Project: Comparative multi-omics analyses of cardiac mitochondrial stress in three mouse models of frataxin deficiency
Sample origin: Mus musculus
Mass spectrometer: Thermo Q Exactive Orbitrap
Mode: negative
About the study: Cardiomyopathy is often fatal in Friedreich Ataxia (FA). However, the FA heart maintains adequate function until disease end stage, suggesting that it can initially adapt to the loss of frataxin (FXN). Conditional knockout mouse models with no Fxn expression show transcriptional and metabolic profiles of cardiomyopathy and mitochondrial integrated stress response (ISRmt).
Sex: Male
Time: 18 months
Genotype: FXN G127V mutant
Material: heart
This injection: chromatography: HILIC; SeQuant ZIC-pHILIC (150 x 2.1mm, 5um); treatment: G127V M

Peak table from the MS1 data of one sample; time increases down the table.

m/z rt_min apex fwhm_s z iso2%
300.094 7.27 1.3e4 6 - -
268.070 7.29 5.2e4 14 - -
352.051 7.29 4.4e4 14 - -
409.085 7.29 4.0e4 14 - -
508.165 7.29 2.3e4 11 - -
491.088 7.29 2.2e4 10 - -
269.054 7.29 1.6e4 14 - -
325.032 7.31 4.1e4 18 - -
514.215 7.31 2.9e4 9 - -
302.065 7.31 2.4e4 8 - -
141.023 7.31 1.7e4 9 - -
135.056 7.31 1.4e4 71 - -
189.040 7.31 1.2e4 8 - -
507.065 7.33 3.2e4 19 - -
132.038 7.33 1.7e4 106 - -
145.041 7.33 1.5e4 52 - -
246.134 7.35 3.0e4 13 - -
388.159 7.35 2.2e4 13 - -
202.145 7.35 2.1e4 14 - -
250.145 7.35 1.6e4 36 - -
130.083 7.35 1.5e4 9 - -
125.900 7.37 2.3e4 10 - -
130.092 7.37 2.0e4 14 - -
261.029 7.37 1.9e4 11 - -
163.999 7.37 1.7e4 239 - -
175.025 7.37 1.7e4 40 - -
448.167 7.37 1.2e4 6 - -
274.981 7.39 4.4e4 17 - -
109.001 7.39 3.0e4 33 - -
177.048 7.39 2.1e4 43 - -
152.012 7.39 1.7e4 9 - -
126.970 7.39 1.1e4 9 - -
82.954 7.42 9.0e4 19 - -
167.932 7.42 5.6e4 18 - -
185.043 7.42 3.2e4 13 - -
84.951 7.42 3.1e4 20 - -
272.099 7.42 2.5e4 14 - -
147.066 7.42 2.1e4 9 - -
128.018 7.42 1.4e4 24 - -
140.072 7.42 1.3e4 17 - -
